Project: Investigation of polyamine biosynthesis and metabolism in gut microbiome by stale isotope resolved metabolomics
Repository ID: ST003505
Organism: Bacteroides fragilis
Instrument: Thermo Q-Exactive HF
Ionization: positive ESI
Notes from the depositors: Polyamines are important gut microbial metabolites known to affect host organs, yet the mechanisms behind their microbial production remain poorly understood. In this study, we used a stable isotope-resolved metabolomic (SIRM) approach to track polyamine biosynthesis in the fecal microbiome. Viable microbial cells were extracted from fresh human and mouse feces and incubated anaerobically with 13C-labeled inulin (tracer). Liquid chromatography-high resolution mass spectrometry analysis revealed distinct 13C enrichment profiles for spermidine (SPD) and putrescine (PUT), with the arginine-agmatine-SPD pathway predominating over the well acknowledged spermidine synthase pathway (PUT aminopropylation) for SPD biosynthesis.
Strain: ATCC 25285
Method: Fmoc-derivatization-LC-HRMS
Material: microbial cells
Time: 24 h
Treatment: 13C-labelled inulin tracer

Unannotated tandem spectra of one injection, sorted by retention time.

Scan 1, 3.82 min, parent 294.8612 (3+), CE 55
81.0705 (18)
84.0814 (13)
84.9603 (100)
99.0445 (8)
102.0918 (17)
102.9706 (21)
120.9811 (10)
123.1170 (17)
133.0078 (8)
141.1192 (10)
143.0942 (7)
145.0496 (27)
159.0653 (8)
160.0550 (13)
170.1173 (7)
174.9851 (11)
180.9600 (7)
202.1076 (22)
216.1237 (8)
243.1190 (8)
285.1119 (29)
303.1234 (28)

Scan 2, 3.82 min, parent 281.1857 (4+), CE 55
81.0706 (73)
84.0813 (48)
84.9605 (16)
99.0446 (31)
102.0920 (27)
114.5656 (32)
120.0814 (20)
123.1172 (79)
140.1436 (15)
143.0941 (24)
145.0497 (79)
150.0265 (19)
159.0654 (21)
184.9694 (25)
202.1075 (100)
216.1232 (31)
234.9518 (26)
241.0435 (18)
259.0552 (16)
283.0307 (21)
299.0613 (20)
304.8748 (16)

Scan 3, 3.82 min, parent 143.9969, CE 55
51.9011 (13)
62.9299 (53)
78.9978 (18)
84.9603 (46)
97.0081 (71)
102.0133 (14)
120.0240 (56)
121.9663 (100)
124.0831 (13)
131.8963 (15)
138.0343 (32)

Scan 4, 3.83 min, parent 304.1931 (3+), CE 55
73.0292 (41)
81.0705 (100)
84.0813 (67)
99.0444 (34)
102.0916 (40)
115.0391 (19)
123.1172 (98)
130.0652 (33)
130.0865 (76)
143.0938 (21)
145.0496 (80)
159.0655 (26)
202.1075 (89)
208.9550 (37)
216.1231 (29)
226.9649 (19)
231.1282 (17)
258.1390 (34)
277.0323 (26)
286.1340 (44)
322.0988 (19)
323.1181 (17)

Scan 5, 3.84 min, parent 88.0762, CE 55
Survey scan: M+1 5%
70.0659 (1)
88.0763 (100)

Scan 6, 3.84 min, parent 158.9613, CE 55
55.9352 (3)
60.9873 (3)
78.9977 (38)
97.0081 (100)
106.9924 (36)
120.0239 (7)
125.0028 (49)
130.0081 (4)
148.0186 (3)

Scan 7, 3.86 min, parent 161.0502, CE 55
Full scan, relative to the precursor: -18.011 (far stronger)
56.9656 (5)
78.9978 (5)
84.9603 (5)
91.0546 (2)
97.0081 (13)
105.0704 (2)
114.9713 (5)
118.0653 (3)
120.0240 (9)
133.0078 (3)
137.9870 (3)
138.0343 (100)
161.0502 (14)

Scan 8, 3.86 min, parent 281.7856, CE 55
99.0446 (29)
114.5655 (21)
120.0811 (26)
123.1171 (72)
143.0941 (21)
145.0498 (56)
170.0398 (16)
171.1257 (14)
184.9698 (31)
193.0294 (14)
202.1074 (100)
206.4215 (19)
206.4316 (17)
216.1232 (17)
234.9516 (22)
241.0450 (16)
258.1700 (17)
259.0403 (13)
259.0551 (27)
266.9982 (18)
271.0969 (31)
277.0506 (38)

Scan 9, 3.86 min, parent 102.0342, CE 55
60.9873 (9)
78.9977 (27)
97.0081 (100)

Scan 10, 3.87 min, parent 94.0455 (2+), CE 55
53.0394 (18)
63.1448 (12)
63.8308 (12)
65.6290 (12)
67.0549 (36)
71.0299 (17)
80.9319 (15)
90.5313 (23)
91.0018 (51)
91.0549 (20)
91.4820 (27)
92.0002 (19)
99.5366 (13)
102.5096 (23)
104.9082 (36)
121.9580 (56)
123.9552 (19)
126.7981 (15)
130.9585 (65)
132.9552 (28)
148.9689 (100)
150.9660 (37)

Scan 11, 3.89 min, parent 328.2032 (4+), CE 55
99.0444 (25)
102.0918 (23)
114.5656 (27)
120.0577 (15)
123.1171 (44)
129.0185 (27)
139.0027 (12)
143.0941 (27)
145.0497 (68)
159.0651 (14)
176.0500 (10)
202.1075 (87)
207.2907 (13)
216.1227 (12)
232.9220 (10)
284.9560 (14)
285.1029 (15)
287.1178 (11)
301.0861 (100)
305.1283 (26)
319.0971 (42)
324.1020 (18)

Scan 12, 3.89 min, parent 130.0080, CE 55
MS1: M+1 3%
60.9872 (7)
78.9977 (27)
97.0081 (100)
102.0135 (2)
120.0238 (24)

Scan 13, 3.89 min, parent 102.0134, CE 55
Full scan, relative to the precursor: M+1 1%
60.9873 (11)
78.9977 (33)
97.0081 (100)
102.0134 (3)

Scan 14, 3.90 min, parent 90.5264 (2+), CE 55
50.5408 (11)
56.9656 (81)
57.8446 (13)
63.4608 (14)
65.0393 (11)
67.5106 (10)
68.5457 (10)
68.6623 (14)
68.9528 (100)
74.3984 (13)
79.0186 (18)
81.5145 (15)
87.0047 (30)
92.7728 (10)
96.5667 (11)
96.6665 (12)
107.6170 (12)
113.9642 (63)
115.9645 (20)
131.9744 (20)
143.7305 (12)
158.0049 (11)

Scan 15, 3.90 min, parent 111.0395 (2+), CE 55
55.0551 (23)
56.9656 (27)
65.7478 (24)
65.7602 (25)
65.7832 (20)
68.3245 (19)
68.9528 (86)
69.0706 (34)
70.9427 (27)
71.2258 (19)
86.9933 (42)
96.5314 (69)
100.0247 (67)
101.0257 (23)
105.0037 (100)
105.5366 (60)
106.0047 (32)
107.0012 (28)
139.2691 (21)
195.5907 (22)
203.9657 (35)
203.9771 (46)

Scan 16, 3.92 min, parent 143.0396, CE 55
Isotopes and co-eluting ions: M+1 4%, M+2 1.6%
74.0991 (8)
78.9977 (32)
84.9603 (13)
97.0081 (100)
120.0240 (91)
138.0341 (21)

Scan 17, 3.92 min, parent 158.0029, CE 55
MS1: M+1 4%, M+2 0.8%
60.9873 (4)
78.9977 (40)
97.0081 (100)
106.9924 (40)
120.0239 (8)
125.0028 (57)
130.0083 (5)
148.0186 (4)

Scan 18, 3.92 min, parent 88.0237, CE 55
61.0292 (51)
70.0659 (100)

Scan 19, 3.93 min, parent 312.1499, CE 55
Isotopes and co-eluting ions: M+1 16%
70.0659 (6)
84.9604 (8)
132.0239 (6)
158.0394 (31)
160.0550 (100)
172.0185 (6)
174.0711 (4)
176.0500 (4)
179.0858 (8)
183.0711 (11)
187.0659 (6)
190.0294 (6)
225.1178 (14)
228.1178 (5)
229.0765 (7)
243.1286 (18)
253.1128 (10)
269.1077 (32)
271.1235 (17)
287.1189 (8)
289.1340 (26)
312.1495 (7)

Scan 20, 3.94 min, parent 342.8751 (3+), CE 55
81.0706 (55)
84.0814 (38)
86.0970 (31)
99.0446 (63)
102.0917 (22)
114.5655 (30)
115.0393 (20)
123.1173 (54)
130.0652 (16)
139.0028 (45)
143.0942 (29)
145.0496 (99)
157.0135 (20)
159.0656 (25)
194.9663 (33)
202.1074 (100)
208.0445 (21)
216.1236 (31)
229.0403 (15)
246.1330 (15)
304.8683 (15)
314.0809 (27)

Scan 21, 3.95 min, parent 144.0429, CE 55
52.0613 (3)
56.9657 (4)
60.9874 (7)
62.9298 (54)
72.0583 (4)
73.9692 (4)
78.9978 (17)
84.9603 (41)
97.0082 (100)
102.0137 (9)
102.9708 (8)
103.9562 (14)
116.9723 (4)
117.0704 (4)
120.0239 (68)
121.0082 (4)
121.0271 (3)
121.9665 (72)
138.0344 (29)
139.0180 (5)

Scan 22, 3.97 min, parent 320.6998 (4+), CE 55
99.0447 (17)
102.0918 (9)
114.5657 (9)
120.0812 (11)
123.1171 (26)
134.0395 (10)
143.0945 (12)
145.0497 (31)
159.0655 (15)
180.0604 (12)
193.1342 (17)
202.1075 (43)
208.0553 (15)
208.9554 (9)
216.1234 (15)
236.0868 (15)
251.0974 (12)
279.0918 (22)
287.1454 (22)
297.1027 (100)
298.1066 (11)
303.0932 (11)

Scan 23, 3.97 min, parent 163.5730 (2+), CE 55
53.0394 (7)
56.9656 (28)
70.0659 (7)
79.0549 (15)
80.9320 (6)
80.9457 (31)
91.0550 (12)
92.0263 (6)
95.0497 (39)
97.0081 (8)
98.9561 (11)
105.0339 (12)
105.0451 (7)
116.9666 (100)
120.0810 (11)
121.9583 (15)
133.0287 (70)
135.0442 (83)
138.0570 (6)
139.9823 (74)
161.0706 (6)
165.1388 (6)

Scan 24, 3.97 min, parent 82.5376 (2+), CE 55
55.0550 (8)
56.0504 (4)
56.9656 (52)
59.5219 (4)
62.0247 (6)
67.5106 (9)
71.0298 (100)
71.5300 (9)
72.0286 (10)
76.5157 (6)
79.0185 (4)
80.0350 (34)
80.9319 (3)
81.0338 (3)
82.5377 (23)
91.5429 (5)
100.0248 (23)
101.0254 (3)
118.0352 (6)
121.9583 (4)
123.0407 (3)
148.9685 (4)

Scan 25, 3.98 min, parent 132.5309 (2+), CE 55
58.5844 (10)
59.5566 (10)
65.6833 (11)
65.7225 (10)
68.3376 (13)
70.9623 (10)
77.3420 (10)
78.1787 (10)
78.9976 (15)
84.3726 (10)
86.0971 (100)
97.0081 (100)
99.0037 (41)
100.6953 (10)
100.7652 (10)
104.9082 (89)
105.0702 (14)
111.4857 (10)
120.0238 (13)
122.0195 (50)
178.2648 (10)
206.6145 (20)

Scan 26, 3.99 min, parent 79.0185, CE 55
54.3935 (2)
56.3883 (2)
56.9656 (100)
58.5055 (4)
58.5576 (2)
60.9873 (7)
67.5106 (13)
72.9380 (2)
74.0752 (2)
74.9761 (3)
76.5158 (14)
79.0186 (4)
79.0219 (3)

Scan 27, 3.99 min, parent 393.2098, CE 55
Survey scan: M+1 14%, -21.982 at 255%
71.0232 (11)
71.0254 (11)
71.0490 (9)
81.0706 (18)
84.0813 (10)
99.0448 (14)
120.0811 (12)
123.1173 (9)
149.0234 (21)
182.9029 (18)
263.3065 (9)
297.1019 (17)
304.8711 (13)
328.0392 (8)
371.0396 (10)
393.2093 (100)

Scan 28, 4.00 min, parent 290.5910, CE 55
102.0918 (38)
113.5591 (11)
114.5655 (21)
120.3779 (10)
123.1172 (58)
126.0552 (12)
137.7453 (9)
138.0341 (24)
143.0942 (21)
145.0497 (69)
148.5318 (9)
156.1022 (13)
159.0654 (21)
160.0552 (15)
199.0899 (15)
202.1075 (100)
204.3630 (40)
213.2646 (10)
216.1233 (17)
227.1383 (12)
267.0599 (13)
270.1108 (18)

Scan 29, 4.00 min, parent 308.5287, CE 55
143.0946 (35)
145.0496 (63)
145.3026 (12)
156.1024 (14)
159.0655 (17)
189.3554 (11)
194.9662 (100)
199.4950 (13)
202.1077 (100)
215.0598 (12)
216.1239 (34)
245.5986 (12)
247.0863 (23)
304.8690 (12)

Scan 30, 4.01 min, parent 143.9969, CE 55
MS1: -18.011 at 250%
61.9792 (12)
62.9298 (61)
78.9977 (32)
84.9603 (54)
97.0082 (77)
120.0240 (71)
121.9664 (100)
138.0343 (33)
139.0178 (11)

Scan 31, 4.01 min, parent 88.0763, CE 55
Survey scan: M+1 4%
61.0293 (1)
70.0657 (1)
70.9345 (1)
76.9976 (1)
88.0763 (100)

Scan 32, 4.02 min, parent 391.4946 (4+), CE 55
114.5657 (17)
115.0394 (7)
120.0812 (5)
123.1171 (40)
126.0551 (7)
143.0941 (22)
145.0497 (56)
146.0526 (5)
149.0234 (59)
156.1019 (8)
159.0653 (34)
184.1332 (6)
202.1075 (100)
203.1111 (8)
206.5477 (5)
216.1229 (33)
227.1391 (9)
228.1233 (9)
245.1494 (8)
284.1848 (7)
285.1810 (9)
324.2173 (6)

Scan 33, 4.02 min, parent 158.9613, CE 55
55.9352 (4)
60.9872 (3)
72.9378 (2)
78.9977 (41)
97.0081 (100)
106.9923 (35)
120.0239 (7)
125.0027 (50)
130.0082 (5)
148.0186 (4)

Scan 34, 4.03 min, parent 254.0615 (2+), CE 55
56.9656 (62)
68.3437 (25)
70.0658 (48)
81.0705 (34)
93.0705 (36)
97.0081 (76)
124.0185 (50)
125.0711 (28)
130.0653 (27)
154.9073 (34)
165.0697 (35)
174.9850 (50)
183.0806 (27)
187.9954 (40)
198.9341 (28)
204.2675 (100)
209.0388 (36)
227.0494 (70)
230.9648 (39)
242.9598 (41)
286.9870 (39)
304.8699 (57)

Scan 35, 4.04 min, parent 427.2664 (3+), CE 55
99.0446 (33)
102.0918 (23)
114.5656 (14)
115.0394 (18)
116.0709 (11)
120.0811 (18)
123.1171 (57)
126.0553 (9)
127.0866 (10)
128.1071 (19)
136.0759 (31)
143.0939 (21)
145.0497 (59)
159.0653 (43)
184.1336 (12)
202.1075 (100)
202.9035 (8)
202.9149 (20)
215.1396 (14)
216.1233 (45)
285.1814 (8)
304.8640 (11)

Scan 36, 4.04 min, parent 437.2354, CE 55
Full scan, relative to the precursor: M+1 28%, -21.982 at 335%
50.9343 (9)
70.0658 (10)
81.0705 (32)
84.0814 (33)
100.9731 (10)
102.0918 (19)
116.9887 (11)
123.1170 (14)
127.8607 (10)
145.0497 (27)
149.0237 (10)
202.1071 (14)
217.8984 (10)
220.1464 (10)
264.1760 (10)
286.3461 (10)
346.3728 (12)
349.7654 (10)
368.1382 (11)
400.4833 (12)
437.2354 (100)

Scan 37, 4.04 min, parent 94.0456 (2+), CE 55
65.4130 (8)
67.0549 (24)
68.4532 (9)
71.0299 (11)
80.9320 (14)
82.4767 (10)
90.5314 (9)
91.0018 (57)
91.0548 (14)
91.4819 (26)
92.0001 (14)
99.5364 (11)
100.4872 (18)
104.9081 (17)
121.9581 (30)
123.9551 (15)
130.9583 (43)
132.9551 (13)
139.9683 (12)
148.9689 (100)
150.9659 (25)
171.9850 (16)

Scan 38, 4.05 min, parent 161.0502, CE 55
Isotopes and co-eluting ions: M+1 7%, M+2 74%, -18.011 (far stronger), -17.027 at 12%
56.9656 (5)
78.9977 (5)
84.9604 (3)
91.0548 (3)
97.0081 (13)
105.0703 (3)
114.9712 (3)
118.0653 (3)
120.0239 (8)
120.0812 (3)
133.0076 (4)
138.0343 (100)
161.0503 (13)

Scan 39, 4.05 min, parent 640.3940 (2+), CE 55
95.0863 (10)
99.0445 (65)
102.0917 (44)
110.0968 (11)
115.0394 (32)
123.1170 (65)
145.0496 (67)
159.0653 (97)
202.1076 (100)
211.8823 (9)
216.1229 (79)
220.4083 (9)
228.1224 (11)
285.1812 (20)
304.8708 (10)
330.4193 (9)
413.0322 (9)
433.4564 (9)
678.5444 (9)
1041.4791 (11)
1041.6172 (10)
1079.4449 (9)

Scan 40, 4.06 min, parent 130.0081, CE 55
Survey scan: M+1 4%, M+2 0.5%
60.9873 (8)
78.9977 (27)
97.0081 (100)
102.0135 (3)
120.0239 (22)

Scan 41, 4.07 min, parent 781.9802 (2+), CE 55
109.4552 (10)
115.0394 (28)
123.1171 (57)
123.1692 (10)
145.0497 (61)
159.0652 (68)
202.1075 (100)
209.0364 (17)
216.1230 (69)
228.1241 (13)
268.5844 (10)
285.1813 (27)
305.6853 (10)
320.2997 (10)
361.5343 (11)
371.7619 (11)
376.1498 (12)
405.6963 (11)
907.2405 (12)
1022.7114 (12)
1251.9863 (10)
1335.1853 (11)

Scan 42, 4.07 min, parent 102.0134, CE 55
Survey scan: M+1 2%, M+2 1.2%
60.9873 (11)
78.9977 (31)
97.0081 (100)
102.0135 (2)

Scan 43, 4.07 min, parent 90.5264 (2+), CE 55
50.0668 (11)
51.2350 (11)
54.6969 (12)
56.9656 (100)
60.9551 (13)
65.7661 (12)
68.9528 (99)
77.3590 (13)
80.9617 (13)
87.0046 (35)
113.9642 (62)
172.7343 (13)
174.9057 (12)
176.3841 (12)

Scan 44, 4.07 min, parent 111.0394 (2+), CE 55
56.9656 (54)
65.7052 (14)
65.7690 (15)
68.3773 (15)
68.9528 (69)
68.9829 (15)
69.0705 (29)
70.9425 (28)
74.2862 (17)
82.0659 (16)
86.9935 (29)
88.9530 (19)
96.5312 (19)
100.0248 (37)
105.0038 (100)
105.5365 (28)
106.0045 (38)
107.0257 (23)
118.0354 (16)
128.0192 (14)
203.9799 (57)
220.2539 (14)

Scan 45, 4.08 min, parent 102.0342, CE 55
60.9873 (9)
78.9977 (28)
97.0081 (100)

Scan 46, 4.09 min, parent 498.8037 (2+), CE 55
81.0706 (94)
84.0814 (100)
87.0448 (10)
99.0445 (63)
102.0918 (42)
115.0393 (43)
123.1171 (73)
145.0496 (64)
159.0652 (82)
163.0275 (13)
193.0840 (11)
202.1075 (78)
207.0537 (14)
208.6633 (15)
216.1231 (67)
233.0698 (14)
275.0699 (15)
285.1808 (12)
344.7522 (10)
416.5093 (12)
770.8314 (10)
952.5034 (10)

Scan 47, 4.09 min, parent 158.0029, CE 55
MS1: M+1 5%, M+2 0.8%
60.9874 (2)
78.9977 (36)
97.0081 (100)
106.9924 (41)
120.0239 (8)
125.0028 (53)
130.0082 (4)
148.0185 (4)

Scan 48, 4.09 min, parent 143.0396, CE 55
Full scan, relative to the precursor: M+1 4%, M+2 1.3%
60.9063 (8)
60.9873 (19)
64.9476 (9)
65.9075 (9)
78.9977 (34)
84.9604 (16)
97.0081 (73)
120.0239 (100)
132.1168 (9)
138.0345 (36)

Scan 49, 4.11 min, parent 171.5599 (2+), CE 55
55.0551 (12)
56.9656 (32)
72.0452 (59)
78.9978 (23)
83.0862 (16)
84.9603 (14)
89.0716 (34)
91.0550 (14)
97.0081 (100)
107.9510 (15)
109.9591 (17)
120.0239 (48)
121.0079 (11)
130.0084 (19)
130.9667 (17)
138.0570 (11)
139.0183 (12)
144.0808 (24)
148.0187 (23)
148.9771 (23)
160.0523 (14)
203.3466 (11)

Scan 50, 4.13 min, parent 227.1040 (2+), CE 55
56.9656 (24)
68.0502 (28)
86.0606 (54)
86.0971 (84)
97.0081 (62)
114.0553 (34)
139.0518 (29)
160.0185 (28)
161.0648 (63)
163.0278 (49)
176.0136 (67)
181.0448 (32)
183.0778 (35)
189.0435 (26)
199.0546 (59)
199.0867 (42)
204.0085 (100)
205.0912 (32)
207.0543 (47)
222.0193 (27)
233.0698 (49)
251.0805 (24)

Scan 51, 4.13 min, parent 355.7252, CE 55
159.0657 (11)
166.1349 (11)
175.2524 (9)
184.1335 (16)
194.1172 (11)
202.1076 (100)
213.7567 (10)
216.1235 (21)
219.1120 (8)
219.4042 (10)
245.1493 (12)
258.9391 (10)
278.3205 (10)
281.0432 (12)
288.4830 (9)
288.9575 (9)
327.0501 (14)

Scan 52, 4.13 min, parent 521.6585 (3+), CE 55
115.0393 (15)
116.0496 (12)
123.1171 (54)
145.0496 (57)
159.0652 (47)
166.1591 (14)
184.1333 (12)
189.2900 (12)
202.1074 (100)
209.2381 (18)
216.1231 (52)
244.0622 (11)
264.9153 (12)
371.2409 (12)
425.2477 (13)
433.4322 (11)
584.5201 (11)
617.0927 (12)
1051.6270 (13)

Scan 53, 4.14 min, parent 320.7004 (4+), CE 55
95.0861 (11)
99.0446 (39)
102.0918 (28)
114.5656 (23)
115.0394 (19)
123.1172 (56)
126.0551 (9)
143.0943 (39)
145.0497 (68)
159.0653 (40)
202.1075 (100)
202.6284 (10)
203.1108 (9)
216.1232 (56)
227.1393 (9)
228.1230 (7)
236.0863 (9)
279.0927 (8)
287.1461 (9)
297.1029 (43)
298.1060 (7)
304.8781 (7)

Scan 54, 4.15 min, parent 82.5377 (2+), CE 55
55.0551 (7)
56.9656 (51)
58.5053 (2)
59.5220 (4)
60.7191 (2)
62.0247 (7)
67.5106 (12)
71.0298 (100)
71.5302 (7)
72.0286 (7)
76.5157 (3)
80.0350 (25)
81.0338 (3)
82.5377 (30)
100.0249 (25)
101.0255 (3)
118.0352 (5)
121.9582 (5)
123.0406 (4)
130.9583 (2)
139.2865 (2)
148.9690 (4)

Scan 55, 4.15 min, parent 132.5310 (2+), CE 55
65.8640 (10)
71.3304 (12)
71.9301 (12)
73.3492 (11)
74.3747 (11)
78.9978 (20)
82.9290 (31)
86.0970 (94)
97.0081 (100)
99.0040 (39)
104.9082 (71)
105.0704 (21)
111.3055 (10)
119.8954 (20)
120.0241 (31)
122.0197 (58)
123.9552 (12)
126.9982 (10)
146.8310 (12)
150.9131 (13)
167.1374 (11)
204.5890 (43)

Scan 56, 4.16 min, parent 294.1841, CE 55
102.0918 (13)
114.5654 (15)
120.0577 (64)
120.0810 (14)
122.0546 (16)
123.1171 (80)
133.0078 (25)
143.0942 (19)
145.0496 (66)
159.0653 (18)
160.0551 (24)
174.9851 (22)
175.0547 (14)
199.0542 (13)
202.1073 (100)
203.2507 (20)
203.2626 (20)
216.1234 (26)
227.1392 (13)
253.0320 (24)
269.1080 (22)
285.1127 (63)

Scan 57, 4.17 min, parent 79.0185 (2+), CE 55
56.9656 (48)
60.9873 (5)
67.5107 (6)
76.5159 (9)
79.0185 (3)
85.5211 (4)
88.0238 (3)
95.0497 (4)
97.0081 (100)
120.0239 (15)

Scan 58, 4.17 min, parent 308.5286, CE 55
143.0944 (27)
145.0499 (93)
155.6695 (8)
159.0652 (24)
166.9713 (15)
194.9662 (100)
198.0296 (8)
202.1073 (94)
203.1108 (10)
203.8684 (41)
216.1231 (40)
221.4695 (8)
245.1485 (11)
304.8647 (27)

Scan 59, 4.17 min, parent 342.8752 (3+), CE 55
72.0817 (41)
77.2000 (21)
81.0705 (95)
84.0816 (69)
86.0970 (96)
99.0447 (60)
102.0919 (81)
114.5655 (36)
123.1172 (62)
130.0655 (21)
139.0026 (87)
145.0498 (94)
157.0136 (36)
159.0655 (35)
194.9662 (98)
201.1149 (20)
202.1077 (100)
202.1171 (19)
207.4599 (34)
216.1233 (28)
229.1552 (78)
304.8749 (26)

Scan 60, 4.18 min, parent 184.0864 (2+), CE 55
56.9656 (85)
69.0706 (26)
70.0659 (100)
72.0451 (30)
84.9605 (81)
86.0970 (88)
91.0549 (52)
102.9706 (24)
105.0338 (30)
112.1125 (30)
114.0917 (33)
133.0077 (27)
138.0571 (55)
138.1278 (51)
155.1181 (30)
160.0520 (49)
160.5535 (25)
168.0478 (26)
174.9850 (71)
175.0547 (33)
203.6870 (48)
304.8708 (35)

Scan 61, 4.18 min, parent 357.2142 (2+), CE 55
58.0659 (20)
65.4029 (12)
65.4048 (13)
73.0291 (35)
81.0705 (81)
84.0814 (74)
86.0970 (19)
91.0548 (17)
95.0861 (15)
99.0446 (100)
102.0919 (53)
114.5655 (32)
115.0395 (42)
123.1172 (66)
143.0942 (45)
145.0497 (74)
156.1021 (13)
159.0653 (76)
199.0547 (19)
202.1077 (68)
207.0517 (19)
216.1233 (55)

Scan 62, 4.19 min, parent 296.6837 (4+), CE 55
84.0815 (34)
84.9603 (37)
95.0861 (18)
99.0445 (30)
102.0917 (24)
114.5655 (17)
115.0393 (12)
120.0578 (88)
122.0549 (14)
123.1170 (81)
143.0942 (17)
145.0497 (67)
148.0185 (12)
154.9075 (11)
159.0653 (12)
202.1075 (100)
216.1230 (20)
227.1396 (10)
279.0917 (11)
286.1152 (16)
287.1453 (16)
299.0619 (11)

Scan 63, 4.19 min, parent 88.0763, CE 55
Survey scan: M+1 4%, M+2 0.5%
61.0293 (1)
67.9525 (1)
70.0659 (1)
81.0449 (1)
88.0763 (100)
